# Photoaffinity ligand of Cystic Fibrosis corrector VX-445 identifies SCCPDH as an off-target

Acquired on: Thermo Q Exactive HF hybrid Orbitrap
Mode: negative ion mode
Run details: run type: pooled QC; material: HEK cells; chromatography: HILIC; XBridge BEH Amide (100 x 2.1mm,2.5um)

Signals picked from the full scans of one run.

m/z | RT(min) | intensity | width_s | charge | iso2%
116.928 | 18.31 | 6.2e4 | 3 | - | -
89.024 | 18.31 | 1.7e5 | 1 | - | -
78.959 | 18.31 | 9.0e4 | 3 | - | -
91.030 | 18.32 | 3.4e4 | 1 | - | -
132.867 | 18.33 | 1.2e5 | 1 | - | -
107.025 | 18.33 | 6.2e4 | 1 | - | -
91.030 | 18.34 | 3.4e4 | 1 | - | -
132.867 | 18.36 | 1.3e5 | 2 | - | -
116.928 | 18.38 | 6.0e4 | 4 | - | -
91.030 | 18.38 | 3.7e4 | 3 | - | -
107.025 | 18.38 | 6.3e4 | 5 | - | -
121.040 | 18.38 | 4.2e4 | 30 | - | -
89.024 | 18.39 | 1.7e5 | 2 | - | -
134.047 | 18.39 | 5.9e4 | 5 | - | -
106.041 | 18.39 | 7.8e4 | 3 | - | -
109.040 | 18.39 | 5.3e4 | 22 | - | -
146.938 | 18.39 | 4.6e4 | 125 | - | -
92.025 | 18.39 | 2.4e4 | 222 | - | -
132.867 | 18.40 | 1.3e5 | 3 | - | -
95.025 | 18.42 | 4.5e4 | 41 | - | -
90.010 | 18.42 | 6.2e4 | 4 | - | -
119.024 | 18.42 | 2.2e4 | 752 | - | -
91.030 | 18.43 | 3.6e4 | 3 | - | -
89.024 | 18.45 | 1.7e5 | 2 | - | -
116.928 | 18.45 | 6.1e4 | 3 | - | -
91.030 | 18.47 | 3.5e4 | 3 | - | -
132.867 | 18.48 | 1.3e5 | 2 | - | -
116.928 | 18.49 | 5.8e4 | 3 | - | -
134.047 | 18.50 | 5.5e4 | 4 | - | -
91.030 | 18.50 | 3.6e4 | 2 | - | -
106.041 | 18.52 | 8.5e4 | 17 | 1 | -
90.010 | 18.52 | 6.7e4 | 25 | - | -
129.975 | 18.53 | 3.0e4 | 27 | - | -
116.928 | 18.53 | 6.3e4 | 5 | - | -
134.047 | 18.53 | 5.8e4 | 3 | - | -
95.025 | 18.53 | 4.4e4 | 11 | - | -
107.025 | 18.54 | 6.2e4 | 3 | - | -
91.030 | 18.54 | 3.5e4 | 1 | - | -
109.040 | 18.54 | 4.4e4 | 4 | - | -
132.867 | 18.56 | 1.3e5 | 3 | - | -
121.040 | 18.56 | 4.0e4 | 17 | - | -
132.867 | 18.59 | 1.4e5 | 5 | - | -
134.047 | 18.59 | 5.9e4 | 3 | 1 | -
91.030 | 18.62 | 3.7e4 | 5 | - | -
107.025 | 18.63 | 6.7e4 | 6 | - | -
116.928 | 18.63 | 6.0e4 | 5 | - | -
91.030 | 18.64 | 3.5e4 | 2 | - | -
134.047 | 18.65 | 5.4e4 | 3 | 1 | -
132.867 | 18.67 | 1.2e5 | 1 | - | -
107.025 | 18.67 | 6.0e4 | 2 | - | -
91.030 | 18.69 | 3.3e4 | 2 | - | -
89.024 | 18.69 | 1.7e5 | 1 | - | -
132.867 | 18.69 | 1.3e5 | 2 | - | -
134.047 | 18.69 | 5.8e4 | 3 | - | -
116.928 | 18.70 | 6.1e4 | 2 | - | -
109.040 | 18.70 | 4.8e4 | 8 | - | -
107.025 | 18.71 | 6.6e4 | 3 | - | -
132.867 | 18.71 | 1.3e5 | 8 | - | -
104.025 | 18.71 | 5.2e4 | 6 | 1 | -
91.030 | 18.71 | 3.8e4 | 1 | - | -
116.928 | 18.73 | 6.0e4 | 4 | - | -
134.047 | 18.73 | 5.5e4 | 1 | - | -
91.030 | 18.73 | 3.8e4 | 3 | - | -
109.040 | 18.73 | 4.6e4 | 2 | - | -
89.024 | 18.74 | 1.7e5 | 4 | - | -
134.046 | 18.75 | 5.8e4 | 2 | - | -
109.040 | 18.77 | 4.8e4 | 1 | - | -
107.025 | 18.77 | 6.5e4 | 4 | - | -
109.040 | 18.78 | 4.4e4 | 3 | - | -
91.030 | 18.79 | 3.3e4 | 1 | - | -
116.928 | 18.81 | 6.3e4 | 5 | - | -
121.040 | 18.81 | 3.6e4 | 3 | - | -
134.047 | 18.84 | 5.7e4 | 5 | - | -
104.025 | 18.86 | 5.0e4 | 6 | - | -
91.030 | 18.86 | 3.9e4 | 5 | - | -
132.867 | 18.86 | 1.3e5 | 2 | - | -
134.047 | 18.86 | 5.5e4 | 1 | - | -
109.040 | 18.86 | 4.3e4 | 8 | - | -
132.867 | 18.88 | 1.2e5 | 1 | - | -
106.041 | 18.88 | 7.1e4 | 4 | - | -
104.025 | 18.88 | 5.0e4 | 3 | - | -
89.024 | 18.89 | 1.7e5 | 7 | - | -
116.928 | 18.89 | 6.8e4 | 3 | - | -
134.046 | 18.89 | 5.9e4 | 2 | - | -
89.024 | 18.90 | 1.7e5 | 1 | - | -
90.010 | 18.92 | 6.0e4 | 1 | - | -
121.040 | 18.92 | 4.0e4 | 7 | - | -
89.024 | 18.92 | 1.7e5 | 2 | - | -
132.867 | 18.92 | 1.2e5 | 3 | - | -
134.047 | 18.92 | 5.8e4 | 2 | - | -
91.030 | 18.92 | 3.5e4 | 3 | - | -
132.867 | 18.96 | 1.2e5 | 1 | - | -
134.047 | 18.96 | 6.5e4 | 3 | - | -
107.025 | 18.96 | 6.6e4 | 3 | - | -
132.867 | 18.98 | 1.2e5 | 3 | - | -
90.010 | 18.98 | 5.7e4 | 2 | - | -
91.030 | 18.99 | 3.7e4 | 3 | - | -
95.025 | 19.00 | 4.2e4 | 32 | - | -
91.030 | 19.02 | 3.6e4 | 1 | - | -
104.025 | 19.03 | 5.1e4 | 10 | - | -
132.867 | 19.04 | 1.3e5 | 1 | - | -
78.959 | 19.04 | 8.4e4 | 13 | - | -
116.928 | 19.04 | 6.6e4 | 2 | - | -
109.040 | 19.04 | 5.0e4 | 10 | - | -
134.047 | 19.05 | 6.1e4 | 6 | - | -
116.928 | 19.05 | 6.0e4 | 1 | - | -
107.025 | 19.06 | 6.2e4 | 4 | 1 | -
90.010 | 19.07 | 6.3e4 | 3 | - | -
121.040 | 19.07 | 4.2e4 | 12 | - | -
91.030 | 19.07 | 3.6e4 | 5 | - | -
132.867 | 19.09 | 1.3e5 | 3 | - | -
106.041 | 19.10 | 8.5e4 | 6 | - | -
90.010 | 19.10 | 6.4e4 | 2 | - | -
104.025 | 19.10 | 5.0e4 | 9 | - | -
107.025 | 19.13 | 6.4e4 | 5 | - | -
134.047 | 19.13 | 6.2e4 | 2 | - | -
132.867 | 19.14 | 1.3e5 | 3 | - | -
90.010 | 19.15 | 6.0e4 | 3 | - | -
89.024 | 19.15 | 1.7e5 | 5 | - | -
132.867 | 19.15 | 1.2e5 | 1 | - | -
106.041 | 19.17 | 6.3e4 | 1 | - | -
132.867 | 19.17 | 1.2e5 | 3 | - | -
134.047 | 19.17 | 5.9e4 | 4 | 1 | -
116.928 | 19.18 | 6.6e4 | 9 | - | -
109.040 | 19.21 | 4.9e4 | 24 | - | -
91.030 | 19.22 | 3.4e4 | 1 | - | -
132.867 | 19.23 | 1.4e5 | 3 | - | -
106.041 | 19.23 | 1.0e5 | 1 | - | -
90.010 | 19.23 | 6.4e4 | 7 | 1 | -
84.009 | 19.24 | 3.2e4 | 211 | - | -
78.959 | 19.26 | 8.1e4 | 10 | - | -
91.030 | 19.26 | 3.5e4 | 2 | - | -
106.041 | 19.26 | 6.4e4 | 5 | - | -
104.025 | 19.27 | 5.0e4 | 4 | - | -
95.025 | 19.27 | 4.1e4 | 9 | - | -
132.867 | 19.28 | 1.2e5 | 1 | - | -
116.928 | 19.28 | 6.4e4 | 5 | - | -
107.025 | 19.28 | 6.1e4 | 8 | - | -
91.030 | 19.28 | 3.8e4 | 1 | - | -
134.047 | 19.29 | 6.0e4 | 6 | 1 | -
129.975 | 19.30 | 3.3e4 | 58 | - | -
132.867 | 19.31 | 1.3e5 | 3 | - | -
116.928 | 19.31 | 6.6e4 | 2 | - | -
90.010 | 19.33 | 6.7e4 | 6 | - | -
95.025 | 19.33 | 4.2e4 | 34 | - | -
107.025 | 19.34 | 6.3e4 | 2 | - | -
91.030 | 19.34 | 3.4e4 | 4 | - | -
106.041 | 19.36 | 5.8e4 | 3 | - | -
107.025 | 19.36 | 6.6e4 | 3 | - | -
116.928 | 19.37 | 6.7e4 | 2 | - | -
91.030 | 19.38 | 3.2e4 | 1 | - | -
90.010 | 19.38 | 6.2e4 | 3 | - | -
89.024 | 19.38 | 1.7e5 | 4 | - | -
134.047 | 19.38 | 6.2e4 | 2 | - | -
134.046 | 19.40 | 5.7e4 | 2 | - | -
91.030 | 19.40 | 3.6e4 | 3 | - | -
89.025 | 19.40 | 1.6e5 | 2 | - | -
116.928 | 19.40 | 6.7e4 | 5 | - | -
132.867 | 19.42 | 1.1e5 | 1 | - | -
106.041 | 19.42 | 8.1e4 | 10 | - | -
89.024 | 19.44 | 1.7e5 | 4 | - | -
132.867 | 19.46 | 1.2e5 | 2 | - | -
91.030 | 19.46 | 3.5e4 | 5 | - | -
104.025 | 19.47 | 5.2e4 | 8 | - | -
132.867 | 19.47 | 1.1e5 | 1 | - | -
134.046 | 19.48 | 6.5e4 | 4 | - | -
134.047 | 19.51 | 6.1e4 | 3 | - | -
91.030 | 19.51 | 3.5e4 | 2 | - | -
89.024 | 19.52 | 1.7e5 | 6 | - | -
116.928 | 19.52 | 7.4e4 | 2 | - | -
109.040 | 19.52 | 4.8e4 | 4 | - | -
104.025 | 19.53 | 4.5e4 | 1 | - | -
121.040 | 19.54 | 3.9e4 | 7 | - | -
91.030 | 19.54 | 3.2e4 | 1 | - | -
116.928 | 19.55 | 6.7e4 | 2 | - | -
89.024 | 19.56 | 1.6e5 | 2 | - | -
134.047 | 19.57 | 5.7e4 | 3 | - | -
104.025 | 19.57 | 4.6e4 | 2 | - | -
107.025 | 19.59 | 6.4e4 | 5 | - | -
121.040 | 19.59 | 3.5e4 | 2 | - | -
132.867 | 19.60 | 1.2e5 | 1 | - | -
90.010 | 19.60 | 5.9e4 | 6 | - | -
104.025 | 19.60 | 4.8e4 | 17 | - | -
116.928 | 19.61 | 7.0e4 | 5 | - | -
132.867 | 19.63 | 1.2e5 | 8 | - | -
78.959 | 19.63 | 8.2e4 | 18 | - | -
106.041 | 19.64 | 7.6e4 | 4 | - | -
116.928 | 19.64 | 7.0e4 | 2 | - | -
91.030 | 19.65 | 3.5e4 | 2 | - | -
121.040 | 19.67 | 3.8e4 | 6 | - | -
91.030 | 19.67 | 3.4e4 | 2 | - | -
89.024 | 19.68 | 1.6e5 | 1 | - | -
116.928 | 19.69 | 6.9e4 | 3 | - | -
109.040 | 19.69 | 4.7e4 | 18 | - | -
91.030 | 19.69 | 3.4e4 | 2 | - | -
89.024 | 19.71 | 1.7e5 | 3 | - | -
107.025 | 19.73 | 6.3e4 | 6 | - | -
116.928 | 19.75 | 7.1e4 | 5 | - | -
89.024 | 19.75 | 1.6e5 | 1 | - | -
106.041 | 19.76 | 8.5e4 | 10 | - | -
89.024 | 19.76 | 1.6e5 | 2 | - | -
129.975 | 19.76 | 3.2e4 | 20 | - | -
91.030 | 19.77 | 3.5e4 | 4 | - | -
132.867 | 19.79 | 1.2e5 | 3 | - | -
78.959 | 19.79 | 7.9e4 | 10 | - | -
107.025 | 19.79 | 5.9e4 | 1 | - | -
116.928 | 19.79 | 6.6e4 | 1 | - | -
134.047 | 19.79 | 5.8e4 | 14 | - | -
132.867 | 19.80 | 1.3e5 | 1 | - | -
116.928 | 19.81 | 7.2e4 | 1 | - | -
106.041 | 19.82 | 5.7e4 | 1 | - | -
91.030 | 19.82 | 3.5e4 | 2 | - | -
116.928 | 19.82 | 6.8e4 | 2 | - | -
89.024 | 19.84 | 1.7e5 | 7 | - | -
107.025 | 19.84 | 6.6e4 | 5 | - | -
134.047 | 19.85 | 5.6e4 | 3 | - | -
122.035 | 19.85 | 2.5e4 | 352 | - | -
91.030 | 19.86 | 3.4e4 | 4 | - | -
134.047 | 19.87 | 5.6e4 | 2 | - | -
132.867 | 19.87 | 1.2e5 | 6 | - | -
116.928 | 19.88 | 6.9e4 | 2 | - | -
106.041 | 19.88 | 1.2e5 | 1 | - | -
91.030 | 19.91 | 3.3e4 | 2 | - | -
109.040 | 19.91 | 4.4e4 | 8 | - | -
89.024 | 19.92 | 1.7e5 | 1 | - | -
132.867 | 19.93 | 1.3e5 | 3 | - | -
104.025 | 19.94 | 4.8e4 | 5 | - | -
134.046 | 19.95 | 5.6e4 | 1 | - | -
91.030 | 19.95 | 4.0e4 | 3 | - | -
89.024 | 19.96 | 1.7e5 | 6 | - | -
121.040 | 19.97 | 4.0e4 | 27 | - | -
107.025 | 19.98 | 6.1e4 | 7 | - | -
90.010 | 19.98 | 5.9e4 | 4 | - | -
104.025 | 19.98 | 4.2e4 | 1 | - | -
78.959 | 19.98 | 7.8e4 | 6 | - | -
116.928 | 19.98 | 7.0e4 | 8 | - | -
132.867 | 20.02 | 1.2e5 | 4 | - | -
89.024 | 20.04 | 1.6e5 | 2 | - | -
109.040 | 20.05 | 4.5e4 | 11 | - | -
90.010 | 20.05 | 6.3e4 | 16 | - | -
104.025 | 20.05 | 4.8e4 | 12 | - | -
91.030 | 20.05 | 3.7e4 | 4 | - | -
134.047 | 20.09 | 6.1e4 | 10 | - | -
107.025 | 20.09 | 6.1e4 | 5 | - | -
132.867 | 20.09 | 1.3e5 | 3 | - | -
91.030 | 20.09 | 3.7e4 | 5 | - | -
89.024 | 20.10 | 1.7e5 | 5 | - | -
116.928 | 20.10 | 7.1e4 | 10 | - | -
132.867 | 20.14 | 1.1e5 | 2 | - | -
89.024 | 20.14 | 1.7e5 | 1 | - | -
78.959 | 20.16 | 7.9e4 | 18 | - | -
89.024 | 20.16 | 1.6e5 | 3 | - | -
132.867 | 20.16 | 1.2e5 | 2 | - | -
106.041 | 20.16 | 5.8e4 | 5 | - | -
107.025 | 20.17 | 6.5e4 | 9 | 1 | -
91.030 | 20.17 | 3.5e4 | 2 | - | -
121.040 | 20.20 | 3.8e4 | 2 | - | -
109.040 | 20.20 | 4.2e4 | 3 | - | -
91.030 | 20.21 | 3.3e4 | 1 | - | -
100.933 | 20.23 | 1.7e4 | 122 | - | -
134.047 | 20.24 | 5.6e4 | 2 | - | -
91.030 | 20.24 | 3.3e4 | 1 | - | -
89.024 | 20.25 | 1.6e5 | 8 | - | -
132.867 | 20.25 | 1.1e5 | 4 | - | -
91.030 | 20.28 | 3.5e4 | 2 | - | -
90.010 | 20.29 | 6.2e4 | 2 | - | -
134.047 | 20.29 | 5.9e4 | 4 | - | -
92.996 | 20.29 | 3.0e4 | 255 | - | -
116.928 | 20.30 | 7.6e4 | 7 | - | -
116.928 | 20.32 | 6.9e4 | 5 | - | -
95.025 | 20.32 | 4.1e4 | 19 | - | -
132.867 | 20.33 | 1.1e5 | 4 | - | -
91.030 | 20.34 | 3.5e4 | 7 | - | -
109.040 | 20.35 | 4.5e4 | 6 | - | -
134.047 | 20.35 | 5.3e4 | 2 | - | -
89.024 | 20.35 | 1.6e5 | 1 | - | -
132.867 | 20.38 | 1.1e5 | 2 | - | -
90.010 | 20.38 | 5.7e4 | 7 | - | -
134.047 | 20.38 | 6.3e4 | 3 | - | -
116.928 | 20.40 | 7.3e4 | 2 | - | -
107.025 | 20.41 | 6.1e4 | 10 | - | -
91.030 | 20.41 | 3.0e4 | 2 | - | -
89.024 | 20.42 | 1.6e5 | 5 | - | -
134.047 | 20.42 | 5.6e4 | 1 | - | -
132.867 | 20.42 | 1.2e5 | 5 | - | -
106.041 | 20.44 | 1.0e5 | 3 | - | -
109.040 | 20.44 | 4.9e4 | 3 | - | -
134.047 | 20.45 | 5.4e4 | 2 | 1 | -
104.025 | 20.45 | 4.7e4 | 21 | - | -
91.030 | 20.45 | 3.4e4 | 3 | - | -
90.010 | 20.46 | 5.7e4 | 9 | - | -
89.024 | 20.46 | 1.6e5 | 1 | - | -
91.030 | 20.46 | 3.3e4 | 1 | - | -
132.867 | 20.47 | 1.2e5 | 3 | - | -
134.047 | 20.48 | 5.6e4 | 2 | - | -
91.030 | 20.49 | 3.4e4 | 3 | - | -
119.946 | 20.50 | 2.6e4 | 230 | - | -
116.928 | 20.51 | 6.8e4 | 2 | - | -
134.047 | 20.51 | 5.5e4 | 2 | 1 | -
121.040 | 20.51 | 3.7e4 | 16 | - | -
134.047 | 20.53 | 5.0e4 | 1 | - | -
107.025 | 20.53 | 5.8e4 | 3 | - | -
116.928 | 20.54 | 6.5e4 | 3 | - | -
134.047 | 20.54 | 5.2e4 | 1 | - | -
91.030 | 20.55 | 3.4e4 | 2 | - | -
104.025 | 20.55 | 4.7e4 | 13 | - | -
78.959 | 20.55 | 7.9e4 | 4 | - | -
107.025 | 20.57 | 5.4e4 | 1 | - | -
134.046 | 20.58 | 4.9e4 | 2 | - | -
89.024 | 20.58 | 1.6e5 | 6 | - | -
78.959 | 20.58 | 6.9e4 | 1 | - | -
91.030 | 20.58 | 3.2e4 | 1 | - | -
91.030 | 20.60 | 3.2e4 | 1 | - | -
107.025 | 20.61 | 6.1e4 | 3 | - | -
78.959 | 20.61 | 7.3e4 | 2 | - | -
116.928 | 20.61 | 7.0e4 | 5 | - | -
132.867 | 20.62 | 1.1e5 | 7 | - | -
106.041 | 20.62 | 6.0e4 | 7 | - | -
121.040 | 20.62 | 3.8e4 | 24 | - | -
91.030 | 20.62 | 3.6e4 | 3 | - | -
89.025 | 20.62 | 1.6e5 | 1 | - | -
107.025 | 20.64 | 5.9e4 | 5 | - | -
89.024 | 20.65 | 1.7e5 | 6 | - | -
132.867 | 20.68 | 1.2e5 | 7 | - | -
134.047 | 20.68 | 6.2e4 | 10 | - | -
90.010 | 20.68 | 5.7e4 | 2 | - | -
91.030 | 20.69 | 3.1e4 | 3 | - | -
78.959 | 20.72 | 7.2e4 | 19 | - | -
116.928 | 20.72 | 7.0e4 | 3 | - | -
107.025 | 20.72 | 6.5e4 | 21 | - | -
90.010 | 20.72 | 5.0e4 | 2 | - | -
116.928 | 20.75 | 6.9e4 | 1 | - | -
90.010 | 20.75 | 5.8e4 | 2 | - | -
109.040 | 20.76 | 4.7e4 | 52 | - | -
116.928 | 20.77 | 7.5e4 | 1 | - | -
104.025 | 20.77 | 4.5e4 | 8 | - | -
91.030 | 20.77 | 3.5e4 | 8 | - | -
89.024 | 20.77 | 1.7e5 | 4 | - | -
84.009 | 20.77 | 2.6e4 | 269 | - | -
116.928 | 20.78 | 7.0e4 | 2 | - | -
106.041 | 20.80 | 8.2e4 | 7 | - | -
89.024 | 20.81 | 1.6e5 | 1 | - | -
132.867 | 20.81 | 1.2e5 | 5 | - | -
134.047 | 20.81 | 5.7e4 | 2 | - | -
116.928 | 20.82 | 7.3e4 | 2 | - | -
89.024 | 20.83 | 1.6e5 | 2 | - | -
90.010 | 20.83 | 6.3e4 | 7 | - | -
134.047 | 20.83 | 5.9e4 | 4 | - | -
95.025 | 20.83 | 4.1e4 | 23 | - | -
94.005 | 20.83 | 2.5e4 | 228 | - | -
91.030 | 20.85 | 3.2e4 | 2 | - | -
116.928 | 20.86 | 6.9e4 | 3 | - | -
89.025 | 20.87 | 1.6e5 | 3 | - | -
91.030 | 20.88 | 3.5e4 | 9 | - | -
104.025 | 20.90 | 4.5e4 | 6 | - | -
134.047 | 20.91 | 5.2e4 | 3 | - | -
90.010 | 20.92 | 5.6e4 | 3 | - | -
129.975 | 20.93 | 3.4e4 | 47 | - | -
134.047 | 20.95 | 5.6e4 | 1 | - | -
132.867 | 20.98 | 1.1e5 | 5 | - | -
104.025 | 20.98 | 4.7e4 | 28 | - | -
134.047 | 21.00 | 5.5e4 | 2 | - | -
116.928 | 21.00 | 7.0e4 | 2 | - | -
91.030 | 21.04 | 3.3e4 | 3 | - | -
90.010 | 21.04 | 5.6e4 | 13 | - | -
116.928 | 21.06 | 7.7e4 | 2 | - | -
116.928 | 21.07 | 7.7e4 | 2 | - | -
78.959 | 21.10 | 7.0e4 | 31 | - | -
89.025 | 21.11 | 1.6e5 | 1 | - | -
107.025 | 21.11 | 5.8e4 | 4 | 1 | -
91.030 | 21.11 | 3.2e4 | 3 | - | -
89.025 | 21.12 | 1.7e5 | 2 | - | -
116.928 | 21.12 | 7.5e4 | 1 | - | -
132.867 | 21.13 | 1.1e5 | 5 | - | -
89.024 | 21.15 | 1.6e5 | 1 | - | -
91.030 | 21.15 | 3.4e4 | 4 | - | -
132.867 | 21.18 | 1.1e5 | 2 | - | -
121.040 | 21.20 | 3.7e4 | 246 | - | -
91.030 | 21.21 | 3.1e4 | 2 | - | -
90.010 | 21.22 | 5.6e4 | 6 | - | -
132.867 | 21.23 | 1.1e5 | 3 | - | -
134.047 | 21.23 | 6.1e4 | 19 | - | -
91.030 | 21.23 | 3.3e4 | 6 | - | -
89.024 | 21.30 | 1.7e5 | 2 | - | -
116.928 | 21.30 | 7.7e4 | 5 | - | -
91.030 | 21.33 | 3.0e4 | 2 | - | -
134.047 | 21.33 | 5.7e4 | 16 | - | -
116.928 | 21.36 | 7.4e4 | 2 | - | -
91.030 | 21.38 | 3.2e4 | 3 | - | -
89.024 | 21.38 | 1.6e5 | 1 | - | -
116.928 | 21.38 | 7.2e4 | 1 | - | -
132.867 | 21.39 | 1.1e5 | 11 | - | -
89.024 | 21.41 | 1.6e5 | 4 | - | -
91.030 | 21.42 | 3.4e4 | 4 | - | -
119.946 | 21.44 | 2.8e4 | 55 | - | -
116.928 | 21.45 | 7.3e4 | 3 | - | -
91.030 | 21.47 | 3.0e4 | 2 | - | -
116.928 | 21.47 | 7.3e4 | 2 | - | -
89.024 | 21.52 | 1.6e5 | 4 | - | -
91.030 | 21.53 | 3.4e4 | 3 | - | -
